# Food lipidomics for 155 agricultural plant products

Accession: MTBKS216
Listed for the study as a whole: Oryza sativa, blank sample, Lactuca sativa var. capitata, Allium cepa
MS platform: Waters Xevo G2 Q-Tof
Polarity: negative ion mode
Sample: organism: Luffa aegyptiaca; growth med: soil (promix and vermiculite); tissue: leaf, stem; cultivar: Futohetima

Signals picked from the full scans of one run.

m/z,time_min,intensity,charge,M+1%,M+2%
756.4364,9.11,2.6e2,-,-,-
106.0452,9.11,2.3e2,-,-,-
937.5395,9.12,7.0e2,-,-,-
672.4663,9.12,2.6e2,-,-,-
221.8432,9.12,2.0e2,-,-,-
940.5298,9.12,2.0e2,-,-,-
195.8099,9.13,6.2e2,-,-,-
101.9334,9.13,2.4e2,-,-,-
243.9039,9.13,2.1e2,-,-,-
142.8820,9.13,3.8e2,-,-,-
110.0429,9.13,2.1e2,-,-,-
754.4262,9.14,3.9e2,-,-,-
139.0064,9.14,2.5e2,-,-,-
695.4659,9.14,5.1e2,-,-,-
671.4621,9.15,7.3e2,-,-,-
299.2001,9.15,5.7e2,-,-,-
732.4475,9.16,4.6e2,-,-,-
322.7155,9.16,3.2e2,-,-,-
697.4746,9.16,2.8e2,-,-,-
144.8812,9.17,5.4e2,-,-,-
123.0563,9.18,2.4e2,-,-,-
142.8842,9.18,2.3e2,-,-,-
696.4647,9.18,2.9e2,-,-,-
146.9685,9.19,3.8e2,-,-,-
694.4568,9.20,3.0e2,-,-,-
106.0410,9.20,3.0e2,-,-,-
299.2041,9.20,6.4e2,-,-,-
195.8122,9.21,7.3e2,-,-,-
937.5320,9.21,7.1e2,-,-,-
671.4618,9.22,7.3e2,1,60,-
758.4528,9.22,4.2e2,-,-,-
952.5315,9.22,4.1e2,-,-,-
243.9031,9.22,2.3e2,-,-,-
691.4381,9.23,4.1e2,-,-,-
130.0443,9.23,2.8e2,-,-,-
125.0376,9.23,2.6e2,-,-,-
142.8809,9.23,2.3e2,-,-,-
695.4631,9.24,5.3e2,-,-,-
261.8893,9.24,2.4e2,-,-,-
974.8137,9.25,7.4e2,-,-,-
255.8208,9.25,2.1e2,-,-,-
322.7148,9.25,7.0e2,-,-,-
318.7141,9.25,2.1e2,-,-,-
645.6590,9.25,4.4e2,-,-,-
732.4531,9.25,2.7e2,-,-,-
159.9747,9.26,3.6e2,-,-,-
756.4603,9.26,2.6e2,-,-,-
299.1991,9.27,5.9e2,-,-,-
219.8477,9.27,4.3e2,-,-,-
671.4616,9.27,7.0e2,-,-,-
199.8067,9.27,3.9e2,-,-,-
121.0391,9.27,2.4e2,-,-,-
819.5369,9.27,2.2e2,-,-,-
107.0228,9.27,2.0e2,-,-,-
938.5386,9.28,5.2e2,-,-,-
670.4631,9.28,4.6e2,-,-,-
672.4763,9.28,4.1e2,-,-,-
142.8842,9.28,3.7e2,-,-,-
692.4409,9.29,2.8e2,-,-,-
732.4427,9.30,3.6e2,-,-,-
101.9343,9.30,2.4e2,-,-,-
134.8904,9.30,3.6e2,-,-,-
691.4406,9.31,4.6e2,-,-,-
695.4737,9.31,3.8e2,-,-,-
204.9370,9.31,3.1e2,-,-,-
754.4409,9.32,4.2e2,-,-,-
257.8185,9.32,3.0e2,-,-,-
144.8787,9.32,2.7e2,-,-,-
136.0152,9.32,2.0e2,-,-,-
106.0395,9.33,2.5e2,-,-,-
139.0062,9.33,2.3e2,-,-,-
115.9234,9.33,2.5e2,-,-,-
691.4303,9.34,4.1e2,-,-,-
951.5160,9.34,5.9e2,-,-,-
144.8832,9.34,4.9e2,-,-,-
732.4436,9.34,3.0e2,-,-,-
106.0436,9.35,4.0e2,-,-,-
146.9647,9.35,3.6e2,-,-,-
231.9290,9.35,2.2e2,-,-,-
299.2031,9.35,6.9e2,-,-,-
734.4756,9.35,2.4e2,-,-,-
121.0401,9.35,2.2e2,-,-,-
953.5218,9.36,3.5e2,-,-,-
697.4791,9.37,3.2e2,1,45,-
204.9321,9.38,2.4e2,-,-,-
127.0513,9.38,2.6e2,-,-,-
324.7191,9.38,2.5e2,-,-,-
952.4970,9.38,2.1e2,-,-,-
139.0086,9.39,3.0e2,-,-,-
101.9335,9.39,2.2e2,-,-,-
683.4658,9.40,2.6e2,-,-,-
938.5311,9.40,3.7e2,-,-,-
144.8818,9.40,2.9e2,-,-,-
148.0495,9.40,2.4e2,-,-,-
219.8466,9.41,3.2e2,-,-,-
243.9041,9.41,2.6e2,-,-,-
221.8460,9.42,4.1e2,-,-,-
142.8842,9.42,3.7e2,-,-,-
195.8102,9.43,7.1e2,-,-,-
975.8039,9.43,2.4e2,-,-,-
938.5415,9.43,6.3e2,-,-,-
937.5348,9.43,6.3e2,-,-,-
134.0383,9.43,4.6e2,-,-,-
672.4765,9.43,3.6e2,-,-,-
694.4577,9.43,2.8e2,-,-,-
159.9741,9.43,2.9e2,-,-,-
255.8255,9.44,3.4e2,-,-,-
692.4431,9.44,2.6e2,-,-,-
299.2040,9.44,6.3e2,-,-,-
320.7168,9.45,3.6e2,-,-,-
322.7202,9.45,3.4e2,-,-,-
699.5079,9.45,2.4e2,-,-,-
952.5254,9.45,4.0e2,-,-,-
734.4608,9.45,2.2e2,-,-,-
939.5417,9.46,3.8e2,-,-,-
146.9667,9.46,3.0e2,-,-,-
673.4972,9.46,2.9e2,-,-,-
733.4566,9.46,2.1e2,-,-,-
187.9382,9.47,2.5e2,-,-,-
199.8068,9.48,3.0e2,-,-,-
101.9328,9.48,2.0e2,-,-,-
197.8067,9.48,6.0e2,-,-,-
219.8476,9.48,5.1e2,-,-,-
694.4563,9.49,2.5e2,-,-,-
485.2925,9.49,2.0e2,-,-,-
180.8613,9.49,2.0e2,-,-,-
136.0515,9.49,3.2e2,-,-,-
142.8832,9.50,4.4e2,-,-,-
952.5220,9.50,2.9e2,-,-,-
696.4663,9.50,2.0e2,-,-,-
671.4665,9.50,7.9e2,1,35,-
138.0211,9.50,2.7e2,-,-,-
693.4551,9.51,6.6e2,-,-,-
754.4205,9.51,4.2e2,-,-,-
754.4411,9.51,2.8e2,-,-,-
324.7241,9.52,2.3e2,-,-,-
221.8456,9.52,2.7e2,-,-,-
134.0379,9.52,2.6e2,-,-,-
695.4636,9.53,4.4e2,-,-,-
144.8813,9.53,5.0e2,-,-,-
697.4786,9.53,4.8e2,-,-,-
322.7183,9.53,3.7e2,-,-,-
322.7128,9.53,2.4e2,-,-,-
142.8796,9.54,5.0e2,-,-,-
694.4473,9.54,2.1e2,-,-,-
130.0420,9.54,4.1e2,-,-,-
732.4389,9.54,3.9e2,-,-,-
320.7196,9.55,2.4e2,-,-,-
245.8900,9.56,2.5e2,-,-,-
693.4423,9.57,6.4e2,-,-,-
123.0553,9.57,2.8e2,-,-,-
324.7125,9.57,2.7e2,-,-,-
939.5276,9.57,2.3e2,-,-,-
195.8094,9.58,5.3e2,-,-,-
162.8396,9.60,4.7e2,-,-,-
121.0413,9.60,2.6e2,-,-,-
139.0541,9.60,2.2e2,-,-,-
112.9866,9.60,2.1e2,-,-,-
694.4699,9.60,2.8e2,-,-,-
696.4692,9.60,2.0e2,-,-,-
219.8465,9.61,4.1e2,-,-,-
952.5139,9.61,2.2e2,-,-,-
693.4523,9.61,5.5e2,-,-,-
670.4552,9.61,5.3e2,-,-,-
199.8059,9.61,3.5e2,-,-,-
243.9019,9.61,3.1e2,-,-,-
954.5227,9.61,2.4e2,-,-,-
754.4320,9.62,2.8e2,-,-,-
150.0653,9.62,2.3e2,-,-,-
671.4733,9.62,5.6e2,-,-,-
187.9413,9.62,3.0e2,-,-,-
146.9667,9.62,3.5e2,-,-,-
159.8928,9.63,2.0e2,-,-,-
142.8823,9.63,5.3e2,-,-,-
695.4694,9.63,5.1e2,-,-,-
106.0401,9.63,2.6e2,-,-,-
180.8583,9.63,2.0e2,-,-,-
756.4515,9.64,2.4e2,-,-,-
693.4450,9.65,5.4e2,-,-,-
144.8815,9.65,5.0e2,-,-,-
691.4411,9.65,3.9e2,-,-,-
159.9773,9.65,2.6e2,-,-,-
299.2025,9.65,7.2e2,-,-,-
733.4511,9.67,3.4e2,-,-,-
692.4376,9.67,2.3e2,-,-,-
148.0523,9.68,2.8e2,-,-,-
221.8389,9.68,3.1e2,-,-,-
692.4471,9.68,2.1e2,-,-,-
136.0489,9.69,2.9e2,-,-,-
145.0568,9.69,2.5e2,-,-,-
756.4453,9.70,3.0e2,-,-,-
219.8461,9.70,5.3e2,-,-,-
671.4618,9.70,6.1e2,-,-,-
146.9661,9.70,3.5e2,-,-,-
697.4803,9.70,3.2e2,-,-,-
123.0547,9.71,3.9e2,-,-,-
938.5399,9.71,3.3e2,-,-,-
134.0366,9.71,3.1e2,-,-,-
952.5201,9.72,2.6e2,1,28,-
754.4240,9.72,2.6e2,-,-,-
